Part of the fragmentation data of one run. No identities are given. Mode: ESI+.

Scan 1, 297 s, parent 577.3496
575.3142 999
577.3426 999
351.2189 614
575.3923 517
516.7506 500
365.2945 491
307.1511 456
213.1124 412
228.1310 412
461.2001 412
365.2336 403
264.1311 394
270.1950 386
460.2602 386
346.2035 368
309.1629 359
371.7477 359
387.1933 359
435.2504 359
325.2084 350
461.2664 350
523.2499 350
195.1339 342
304.2100 342
436.2558 342
443.2677 342
545.2802 342
261.1010 333
287.1781 333
574.3138 324
220.2490 307
309.0754 307
397.2802 307
182.9228 298
323.1765 298
341.2258 298

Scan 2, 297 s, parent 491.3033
491.3064 999
361.1031 491
447.1649 482
449.2759 482
232.0739 422
219.1427 413
316.0530 405
265.1446 396
211.0891 387
378.0678 387
489.2726 379
182.0571 362
419.2355 362
405.1137 353
259.1252 345
99.0424 336
377.1937 336
276.0994 327
289.1343 327
477.3245 327
145.0294 319
341.1817 319
474.2725 319
156.1129 310
307.1714 310
337.1022 310
473.3021 310
209.1532 301
253.1622 293
488.2881 293
326.1350 284
456.1660 284
267.0114 276
477.2592 276
173.0907 267
459.1592 258

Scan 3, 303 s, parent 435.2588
433.2553 999
223.1441 555
395.2119 545
392.1159 525
377.2398 515
424.1603 484
176.8897 464
433.3463 464
135.1186 454
227.1343 454
361.2202 454
249.1123 444
341.2292 444
415.2470 444
171.1192 434
353.0134 424
420.2384 414
377.8393 404
105.0717 393
195.1254 393
129.0844 383
429.2171 383
295.1554 373
219.1396 363
317.1755 363
231.0591 353
319.1743 353
416.2494 353
369.0814 343
322.9581 303
314.1450 293
418.2578 283

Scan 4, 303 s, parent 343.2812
240.2325 999
226.2169 711
241.2330 488
266.8031 488
259.2244 464
304.1092 431
227.2149 416
229.1300 416
279.2167 416
327.2032 416
162.8689 408
240.2676 392
299.1386 392
116.1111 384
201.1628 384
242.2368 384
307.1538 384
164.0827 352
265.0861 352
341.2777 344
285.2889 336
204.9461 320
341.2035 320
87.1033 304
327.2285 304
105.0339 296
231.1227 296
309.1068 296
91.0991 288
163.0782 288
246.2525 280
242.0696 224
313.1369 216
314.0004 208
291.0630 192
255.2247 184

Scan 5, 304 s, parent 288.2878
288.2908 999
273.2591 40
254.2460 39
272.2558 35
135.1163 28
153.9025 27
158.9983 26
271.1902 26
111.8888 24
144.0101 24
221.9416 24
244.2918 24
234.9417 23
208.9631 22
209.8445 21
282.1041 21
106.0838 20
195.1421 20
256.9924 20
286.1433 20
113.0963 19
171.0150 19
129.0640 18
259.7918 18
227.0618 18
253.0734 18
158.9606 17
186.0206 17
226.1510 17
268.2419 17

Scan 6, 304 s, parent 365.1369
365.1348 999
354.2447 107
325.2225 105
221.1165 97
265.1832 95
325.1650 95
221.0796 91
171.1504 89
349.2056 89
167.0766 87
363.1743 87
321.1685 80
363.2122 78
307.0490 76
341.8802 70
158.0760 66
243.1763 66
209.2250 64
233.2942 58
324.2361 58
361.8634 56
363.2543 45
309.1241 43
80.9237 41
345.2225 37
265.3161 35
267.8639 35
306.1604 35
266.8745 25

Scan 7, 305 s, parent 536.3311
248.1644 999
518.3261 960
533.3001 960
338.1369 921
381.1931 901
534.3149 901
477.3076 882
139.1154 862
301.1695 862
499.1890 862
219.1071 842
533.2261 842
217.1494 823
318.2113 823
331.1971 823
173.0905 803
201.0921 803
385.1943 803
519.3322 803
231.1377 783
292.1539 783
431.2357 783
520.3533 783
421.2221 764
439.3329 764
141.0305 744
231.0863 725
350.1547 705
465.1190 705
366.1544 685
499.2246 685
534.2377 685
165.0734 647
184.0685 647
395.2355 627
489.3306 607

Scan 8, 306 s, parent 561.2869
227.1305 999
123.0774 789
371.1505 763
101.9391 750
213.1161 723
167.0763 710
528.9139 684
548.4532 671
375.2047 657
402.2376 657
97.0635 631
250.1150 605
365.1453 605
447.2354 605
209.1557 592
477.2060 578
373.1681 566
447.3238 566
462.2040 566
161.1030 552
245.1383 552
331.1170 552
559.7769 552
526.2897 539
125.0994 526
527.3130 526
207.1370 513
250.1464 513
401.2151 513
544.3033 513
229.1415 500
465.9600 500
355.1813 487
291.1916 473
451.2430 473
529.0375 473

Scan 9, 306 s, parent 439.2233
295.2369 999
435.2701 934
405.2490 868
436.2257 770
383.2548 753
437.1976 737
303.0787 721
184.0710 704
205.1253 671
221.0970 671
436.2776 639
437.3054 639
109.0313 622
311.2795 606
399.3607 606
214.1038 590
195.1140 573
223.0932 573
232.1734 573
260.3242 573
343.1948 573
395.2349 557
403.2361 557
209.0463 540
351.1791 524
437.2572 524
423.2664 508
424.2989 508
163.1151 491
401.2403 491
437.2137 491
233.1176 475
245.1539 459
316.0806 442
338.1510 442
341.2360 442

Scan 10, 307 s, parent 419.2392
419.2419 999
417.2261 365
271.0848 320
417.2585 275
139.0447 270
243.0454 258
219.0978 253
306.9507 253
400.2445 253
417.1707 253
245.1382 247
351.1789 247
417.2416 236
149.0254 225
212.0815 219
295.1991 213
399.2341 208
332.9845 191
385.2443 191
411.6645 191
255.1065 180
270.1909 163
270.8653 157
337.1633 157
201.0325 152
307.1775 146
359.1758 140
373.1909 129
416.1347 129
281.1216 118
202.1147 101
167.1019 95
401.1124 51

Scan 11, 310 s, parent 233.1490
233.1493 999
97.0830 326
195.0749 310
146.8587 289
193.0813 273
203.0892 263
158.8298 252
165.1241 247
187.0994 247
193.9895 231
215.1445 231
210.2016 221
165.0909 147
86.9564 74

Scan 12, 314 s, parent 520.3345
520.3289 999
518.3195 377
177.1335 371
517.7739 357
271.2201 351
329.1036 351
333.1923 351
462.2395 351
494.2348 337
215.1249 331
231.7406 331
420.2347 331
517.2726 331
291.1822 324
337.1973 324
402.0311 324
501.3397 324
517.2318 318
483.1955 311
473.8046 304
189.0516 298
369.6747 298
498.7228 298
189.1283 291
466.1589 291
326.1352 285
482.2379 285
499.3230 285
227.1671 278
273.0587 278
293.1758 278
517.3268 278
128.1546 271
351.0197 271
499.6077 271
123.0755 265

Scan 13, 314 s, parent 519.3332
519.3373 999
517.2716 401
517.3054 383
316.1128 275
516.7364 247
340.2224 238
344.2283 238
463.3348 238
431.7896 219
449.2965 219
400.1809 205
403.2259 201
428.4626 201
118.0731 196
457.3096 191
266.1563 187
209.1069 182
404.3044 182
337.1091 177
366.2076 177
480.4817 177
218.8773 168
155.0899 163
208.0922 163
375.2552 163
504.3381 154
356.2327 149
424.2338 149
498.4909 149
185.0824 145
265.1475 145
279.1633 145
435.2789 140
517.2908 112
363.2124 107
483.3085 103

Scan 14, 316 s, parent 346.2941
346.2943 999
227.2007 447
302.2201 157
194.1977 140
201.9650 136
229.0121 136
174.8334 126
230.2185 126
303.0026 126
235.1398 123
227.1575 112
233.1419 112
219.0539 106
303.1862 82
344.1837 72
307.1987 55
282.2542 20

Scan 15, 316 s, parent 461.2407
459.2671 999
443.3045 838
154.0703 808
125.0950 720
270.1290 691
108.0878 676
220.0861 676
313.1470 676
233.0903 661
289.1845 661
336.8567 661
283.2683 632
422.3171 573
307.1952 544
413.2939 544
161.1359 529
237.1492 500
378.1096 500
284.2238 485
407.2468 485
171.1190 470
262.0935 470
294.1505 470
393.2827 456
458.2461 456
459.3146 441
329.1823 426
423.2297 411
126.9472 382
426.2404 353
439.2657 338
362.9428 323
261.1149 309
398.1804 235
413.1361 191

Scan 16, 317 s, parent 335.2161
335.2187 999
333.1760 148
324.8240 124
331.2142 113
117.0308 110
316.2702 108
253.0764 105
298.8561 105
333.1267 102
288.1566 100
143.1038 97
228.9882 94
97.1028 89
175.0704 89
247.2433 83
275.1275 83
295.0833 83
303.7932 81
193.1176 78
333.1992 75
195.0780 62
331.9362 62
333.6791 43
206.1987 38

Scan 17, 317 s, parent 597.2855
597.2887 999
310.2713 366
227.1307 277
266.1433 267
336.1815 257
333.1594 247
229.0906 242
339.1182 232
185.1041 228
311.2757 228
508.2476 228
559.3961 228
349.1347 223
365.1304 218
309.1590 208
481.2366 208
524.5292 208
173.1009 203
311.2236 203
595.2682 198
426.0599 193
109.0626 188
433.2133 183
312.1478 173
333.2030 173
595.3421 173
173.1375 168
230.2489 168
250.1183 163
581.3651 163
442.2033 158
529.2760 158
471.0913 153
594.2682 153
143.0681 148
433.7728 148

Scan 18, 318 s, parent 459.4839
230.2483 999
459.4904 613
231.2508 250
101.9291 181
212.2644 172
155.1518 155
404.2202 155
175.0677 152
360.2483 152
184.2061 149
232.2646 143
332.1937 143
416.2652 143
213.1440 140
241.1567 140
212.2354 137
141.0682 134
103.9951 131
151.1127 131
249.0995 128
258.7308 128
329.2474 128
297.1176 125
417.4274 125
229.2593 122
190.7902 119
227.1246 119
270.2338 119
411.1564 119
135.0815 116
422.2396 116
297.1897 110
321.1183 110
343.2171 110
309.1729 107
371.0643 104

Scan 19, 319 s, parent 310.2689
209.1241 999
184.1548 964
137.1341 894
302.2098 894
147.1157 876
161.0905 771
290.2280 754
127.8436 684
135.0815 684
275.2067 684
178.1332 649
262.9772 649
295.1893 631
274.8634 578
235.2467 526
241.0640 491
211.8789 421
279.0269 333

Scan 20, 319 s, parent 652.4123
337.1070 999
366.1433 788
649.2994 623
287.1439 559
311.1147 541
283.1546 522
157.1015 513
337.2405 486
115.0988 467
331.0411 458
399.2337 458
598.7598 458
280.1550 449
127.1177 440
650.8261 440
355.2003 431
138.1031 403
217.0642 403
307.1848 403
519.3138 403
567.7021 403
211.0656 394
423.7582 394
634.1030 394
637.3046 394
119.0830 385
295.1517 385
365.1380 385
597.2315 385
175.0783 376
464.2863 367
539.3049 367
335.1895 357
457.1179 357
256.1251 339
481.2453 339

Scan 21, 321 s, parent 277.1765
277.1765 999
198.0949 144
178.0990 141
175.1497 135
213.9296 125
235.8397 125
275.0817 91
123.1130 85
234.8748 69
237.7354 56

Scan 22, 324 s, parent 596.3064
594.2858 999
594.3232 802
561.3185 788
337.1895 774
374.2304 732
542.1793 690
511.8752 675
484.1884 662
509.5094 647
593.3445 633
157.1016 619
261.1119 605
480.1807 605
499.6781 591
548.0157 591
385.2294 563
509.6846 563
530.7745 563
142.0795 549
320.7013 549
411.1929 549
366.1352 535
427.2481 521
472.3234 521
448.1835 506
321.2005 493
541.4937 493
359.2330 478
400.9856 478
480.4730 464
559.3350 464
577.3699 464
409.2217 450
593.2764 450
329.1898 436
343.0477 436

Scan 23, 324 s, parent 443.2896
243.1762 999
325.2762 981
372.0774 927
179.1468 874
407.2994 874
441.2285 857
307.1013 839
231.1468 803
307.2792 803
358.0269 785
403.0368 785
436.1431 785
441.7181 785
427.2542 767
253.1398 732
386.1949 696
329.1645 678
361.1822 678
441.1828 643
381.2551 606
331.1499 589
428.2443 589
441.3250 589
137.0596 571
426.3024 571
441.3668 535
143.1062 500
183.1515 482
399.0987 446
223.2481 357
327.1779 357

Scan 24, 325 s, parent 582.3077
579.3530 999
580.3505 912
381.2007 799
517.2750 687
242.1221 637
373.2262 637
579.1790 587
255.1292 575
535.2777 562
333.1050 549
338.2502 549
438.2447 549
527.2770 549
580.3148 537
151.1470 524
249.2252 524
553.5040 524
579.2844 524
337.2041 512
548.3140 512
214.1069 500
447.2317 487
464.2522 487
528.3791 462
580.0943 462
220.9108 450
256.1857 450
293.1958 450
452.0937 450
350.1583 437
437.2369 437
505.1341 425
561.3279 425
343.2136 412
349.1683 400
354.1697 400

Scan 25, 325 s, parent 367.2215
365.1367 999
365.0696 78
147.1124 76
191.1396 74
188.9775 73
195.0364 68
335.1277 68
365.2529 66
298.9663 61
357.1838 57
365.1975 57
121.8398 54
135.0838 53
333.1922 53
338.1807 53
349.2353 53
121.9321 50
183.1057 50
362.8181 49
283.1447 47
287.1946 47
314.8331 46
111.9667 44
348.6850 44
229.1268 39
349.0567 36
301.1832 31
250.2286 30
189.0897 29
363.1214 24

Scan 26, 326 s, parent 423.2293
423.2349 999
421.2572 707
252.1654 340
325.1398 333
154.9982 299
101.8628 285
157.0692 285
181.1155 285
334.2029 279
391.2136 272
387.2203 265
421.2304 258
420.2563 251
421.0790 251
343.2652 238
408.2881 238
246.0712 224
313.2001 224
320.1348 224
421.1893 224
345.2372 217
389.2321 170
221.1535 163
382.2662 116
403.2726 116
264.1147 109
248.9362 61
330.2053 61

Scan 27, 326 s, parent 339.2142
337.1042 999
304.0084 153
319.0567 148
237.1187 137
297.1383 135
337.1810 132
337.2112 132
211.1091 129
288.0385 127
151.0668 124
159.1237 124
261.7845 116
164.0724 114
173.1297 114
273.1800 114
329.9413 114
296.0689 111
296.1682 111
282.9739 109
298.1616 106
299.0799 106
254.2462 101
304.2271 91
125.0995 88
183.1030 80
339.2101 80
319.2132 78
318.7866 72
321.1613 65
206.9397 62
284.2912 60

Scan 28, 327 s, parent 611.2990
611.3049 999
609.3361 137
110.0709 58
223.0845 52
413.1768 51
387.2163 51
557.6887 47
609.5715 46
500.3857 45
251.0888 44
439.1200 44
423.2136 43
517.3836 43
267.1671 42
301.1107 42
607.6222 42
142.1222 41
283.1949 41
299.1522 41
498.6864 41
559.3067 41
576.3707 41
469.2357 40
607.8773 40
289.1069 39
525.3091 39
529.2669 39
572.2925 39
597.3352 39
119.1026 38
337.2151 38
369.1844 38
592.7943 38
605.0981 38
246.0712 37
537.8917 37

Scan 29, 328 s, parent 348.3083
297.1246 999
229.0846 809
86.8638 761
161.1815 729
331.1934 650
331.2948 634
191.0406 619
309.2045 619
273.1964 602
235.1369 587
334.2720 587
348.3119 587
340.1636 555
333.2357 507
346.3030 507
307.2617 460
261.0572 444
329.4065 412
283.0776 396
331.2187 380
231.1044 270
145.8237 222

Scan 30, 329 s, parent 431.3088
254.2478 999
429.2272 353
361.1751 348
255.2535 309
315.1656 298
107.0847 281
311.0803 281
181.0435 260
237.0731 260
305.0925 248
267.1546 243
298.2779 237
333.2545 232
365.1310 226
75.9448 221
431.3076 221
96.0916 210
240.9223 204
370.2795 199
413.2469 199
304.8805 188
84.9987 182
239.1062 182
140.9220 177
333.2108 177
352.1915 171
193.0488 166
284.1406 166
313.2077 160
413.3313 105
254.2148 83
258.0659 66
265.1544 61
287.1613 61
256.7216 44

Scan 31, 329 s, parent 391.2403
389.2218 999
360.1168 456
152.8772 431
260.0231 416
369.2156 376
355.2122 368
357.2596 368
146.0644 352
334.1743 352
263.1617 328
371.1686 328
177.0938 320
135.0864 312
215.0490 296
389.3264 288
373.2459 272
337.2193 264
233.1091 256
389.2578 256
147.9418 216
359.2109 208
201.1009 168
332.1835 104
342.7829 96

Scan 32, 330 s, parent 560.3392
560.3423 999
333.2075 916
541.3159 777
554.8266 777
156.9947 722
179.1046 694
553.2853 694
419.2401 680
491.2971 680
470.0348 666
333.1566 652
304.2312 638
415.2238 638
421.2610 638
127.0665 625
385.2498 625
115.0394 597
543.3336 597
289.1583 583
404.3974 583
551.1946 583
270.9941 569
464.2790 569
523.2733 569
525.3423 569
216.1304 555
311.1753 555
422.1712 541
447.3380 541
474.9885 541
540.3238 527
542.3104 527
425.2562 514
439.2754 514
500.3246 514
557.2676 514

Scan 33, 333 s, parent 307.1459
305.1722 999
294.1642 788
291.1965 775
123.1062 670
234.1215 617
302.6804 605
245.0729 565
297.1518 552
107.0906 526
149.0596 526
177.9153 526
269.2040 512
305.1413 500
233.2209 486
305.2552 434
254.1951 394
289.1675 329
225.1044 315
143.1061 250
253.7669 223
146.8975 171

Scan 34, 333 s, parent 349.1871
347.1477 999
336.1593 943
185.0850 869
231.1254 814
290.1465 795
331.2076 740
347.2098 740
251.1517 721
347.1069 703
189.8758 684
333.2064 684
239.1271 666
118.1270 629
347.1774 629
98.9630 536
332.8904 536
347.0699 536
347.2775 536
271.1505 463
128.0596 444
344.2465 444
176.0724 426
255.2275 352
209.1672 278
222.9327 259
222.8020 222

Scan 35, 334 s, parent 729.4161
419.2761 999
265.1607 931
718.9354 897
131.0798 847
187.1081 812
139.1085 796
177.0565 762
594.3756 762
726.4529 762
302.1306 745
599.3353 745
271.1379 728
393.2300 694
339.2212 677
727.4564 677
357.1577 660
623.8511 660
650.3954 660
727.4052 660
716.2642 644
297.0905 626
106.0737 610
479.2850 610
569.2546 610
569.3163 610
354.8932 592
379.2024 592
207.0372 576
337.2300 576
403.2169 576
502.5031 576
505.3179 576
218.9246 559
279.2001 559
407.2314 559
466.2831 559

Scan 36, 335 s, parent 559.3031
291.1785 999
556.2753 999
95.0952 944
353.2229 925
388.2199 925
495.1951 925
522.3490 907
189.1090 870
203.1408 870
335.1899 851
556.3363 851
557.3339 851
407.2194 833
125.1308 814
227.1309 814
292.2017 814
353.1967 814
390.2147 814
393.1926 814
521.3483 814
485.2887 796
234.1219 777
451.3326 777
107.9183 759
449.2462 759
439.3206 740
501.2547 740
557.3743 740
297.2484 722
502.2935 722
504.8348 722
279.1170 703
365.1270 703
331.1212 685
367.2141 685
503.3155 685

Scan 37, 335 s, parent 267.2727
191.1123 999
251.2124 803
135.0493 785
236.0811 785
265.1023 767
265.1412 749
135.1163 731
265.1808 731
211.1989 678
119.0896 625
233.1970 535
105.0696 482
260.0101 482
248.1175 250
265.2093 250
99.0760 232
261.7509 89

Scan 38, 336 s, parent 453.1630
453.1641 999
451.2638 335
131.0798 249
283.1551 235
365.2793 230
451.2005 226
91.9274 217
365.2413 208
419.2437 203
285.1983 190
249.1564 185
415.2798 172
166.9970 167
175.1470 167
211.1383 167
308.9320 167
406.1359 167
293.2098 163
153.1382 158
300.7278 149
430.7403 145
179.1523 131
291.1991 131
435.2379 127
273.1705 122
433.2554 118
450.9439 86
444.1607 59

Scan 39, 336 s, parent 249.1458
249.1456 999
237.0945 374
107.0929 299
201.0895 283
119.0832 272
227.0890 230
123.0468 219
135.0609 219
162.0065 219
137.0202 208
156.0458 198
224.0997 187
247.1311 134

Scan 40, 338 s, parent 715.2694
177.0556 999
189.0889 592
137.0620 577
522.2393 414
271.0919 400
653.3629 392
149.0962 385
295.1299 385
178.0563 377
202.0926 377
428.1539 377
327.1551 370
585.2255 355
147.1221 348
203.1096 348
109.0918 340
512.2673 340
307.8622 333
335.1862 326
521.2096 326
673.3469 326
357.1727 318
401.2529 318
694.4180 318
446.8868 311
179.0590 303
525.3367 303
247.0652 296
324.2434 296
443.2045 296
319.1458 289
454.2590 281
641.4722 281
683.3696 281
105.0676 274
145.0269 274

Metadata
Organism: Homo sapiens
Instrument: maXis
Clinical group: healthy
Extract: ethanol-water (1:1)
Material: skin swab
Method: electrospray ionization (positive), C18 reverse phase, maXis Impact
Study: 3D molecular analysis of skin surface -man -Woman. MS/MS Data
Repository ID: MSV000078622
